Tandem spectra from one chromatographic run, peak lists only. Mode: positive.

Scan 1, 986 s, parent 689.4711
       m/z  INTENSITY
=====================
   686.442        100
   621.485         65
   687.440         60
   622.492         30
   669.491         12
   687.545         11
   685.430         10
   686.540          8
   323.257          7
   341.248          7
   438.313          6
   687.330          5
   375.184          5
   139.062          4
   596.456          4
   283.021          4

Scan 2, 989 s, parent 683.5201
       m/z  INTENSITY
=====================
   683.522        100
   681.505         42
   321.234         40
   401.266         38
   615.493         14
   402.269         14
   385.275         11
   403.271          7
   551.330          7
   623.498          7
   399.256          6
   335.250          6
   552.337          6
   495.262          6
   322.250          5
   616.497          5
   496.261          5
   134.980          5
   681.400          5
   621.488          4
   299.235          4
   109.101          4

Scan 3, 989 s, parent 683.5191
       m/z  INTENSITY
=====================
   683.521        100
   681.499         39
   401.267         36
   321.243         31
   615.500         19
   551.330         14
   623.506         10
   495.263         10
   624.501          9
   402.271          8
   237.106          7
   616.496          6
   333.206          6
   125.021          5
   227.017          5
   123.039          5
   158.965          5
   496.288          5
   617.470          4
   385.271          4
   336.256          4
   386.279          4

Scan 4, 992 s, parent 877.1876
       m/z  INTENSITY
=====================
   541.121        100
   433.076         35
   543.121         32
   467.107         25
   542.122         24
   359.051         22
   468.103         14
   469.096         14
   739.548         12
   434.073          9
   361.051          8
   615.135          8
   211.021          8
   435.065          7
   360.048          7
   544.122          6
   617.137          5
   541.041          5
   221.118          4
   212.017          4
   873.665          4

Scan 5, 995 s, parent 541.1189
       m/z  INTENSITY
=====================
   541.117        100
   311.292         17
   256.264         14
   284.292          9
   265.272          8
   283.280          7
   252.265          7
   195.099          6
   329.137          6
   281.130          6
   283.247          6
   111.076          6
   181.086          5

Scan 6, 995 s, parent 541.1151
       m/z  INTENSITY
=====================
   541.120        100
   256.260         14
   283.260         11
   311.292         11
   284.295         10
   264.266          7
   301.063          6
   181.082          6
   195.099          6
   102.091          6
   302.309          5
   307.157          4
   149.042          4
   251.125          4

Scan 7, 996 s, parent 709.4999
       m/z  INTENSITY
=====================
   641.509        100
   495.266         78
   551.332         72
   607.384         69
   663.447         45
   608.392         35
   359.255         28
   642.516         28
   552.327         28
   496.272         28
   439.200         24
   664.453         24
   134.981         22
   360.258         17
   595.473         16
   497.265         13
   707.456         12
   597.491         10
   209.084         10
   197.079          9
   643.519          8
   367.258          8

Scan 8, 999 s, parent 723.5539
       m/z  INTENSITY
=====================
   723.551        100
   685.433         77
   445.294         27
   686.437         20
   446.295         10
   361.270          9
   495.261          8
   439.200          6
   721.518          5
   551.319          4
   663.448          4
   148.997          3
   333.171          3
   339.174          3
   227.060          3
   429.294          3
   496.266          3
   156.984          3
   595.468          3
   362.267          2
   447.270          2
   211.088          2

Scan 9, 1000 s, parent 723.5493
       m/z  INTENSITY
=====================
   723.553        100
   445.292         34
   685.433         22
   361.269          9
   446.298          9
   686.443          6
   663.524          3
   362.272          3
   685.351          2
   551.333          2
   721.546          2
   664.543          1
   495.272          1
   447.293          1
   607.385          1
   597.491          1
   496.270          1
   665.523          1
   641.520          1
   721.589          1
   199.008          1
   661.439          1

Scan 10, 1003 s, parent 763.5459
       m/z  INTENSITY
=====================
   763.551        100
   401.268         17
   101.073         11
   403.276         10
   703.529         10
   699.550          6
   404.294          6
   179.105          5
   402.259          4
   341.244          4
   704.536          4

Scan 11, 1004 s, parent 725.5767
       m/z  INTENSITY
=====================
   685.436        100
   725.570         88
   723.550         52
   686.435         45
   445.290         21
   687.446          9
   361.267          5
   446.290          5
   665.543          3
   364.295          3
   362.281          3
   333.211          2
   551.344          2

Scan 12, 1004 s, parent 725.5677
       m/z  INTENSITY
=====================
   725.568        100
   685.434         65
   686.437         30
   723.553         29
   363.289          5
   445.289          5
   665.552          5
   687.434          4
   657.503          3
   361.272          3
   364.288          2
   552.337          2
   722.511          2
   209.071          1
   148.998          1
   658.535          1
   666.534          1
   661.522          1

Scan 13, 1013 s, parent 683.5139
       m/z  INTENSITY
=====================
   401.265        100
   403.281         34
   623.497         25
   402.276         21
   134.985         16
   404.277         12
   311.143         12
   335.191         12
   607.370         10
   169.033         10
   119.087          9
   551.302          9
   571.440          9
   664.440          8
   179.101          7
   552.331          7
   589.497          7

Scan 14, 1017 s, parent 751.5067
       m/z  INTENSITY
=====================
   683.519        100
   401.264         64
   684.524         42
   685.525         12
   402.270         11
   403.283          5
   709.371          3

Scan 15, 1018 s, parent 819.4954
       m/z  INTENSITY
=====================
   683.516        100
   401.265         66
   684.526         52
   402.265         17
   156.991          7
   683.426          7
   685.427          5
   377.142          5

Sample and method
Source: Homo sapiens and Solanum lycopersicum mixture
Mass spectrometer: maXis
Run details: material: mixture of human serum (NIST SRM 1950), human fecal extracts and tomato seedling extract; extract: 70/30 methanol/water, SPE Oasis HLB; serum percent: 0
Project: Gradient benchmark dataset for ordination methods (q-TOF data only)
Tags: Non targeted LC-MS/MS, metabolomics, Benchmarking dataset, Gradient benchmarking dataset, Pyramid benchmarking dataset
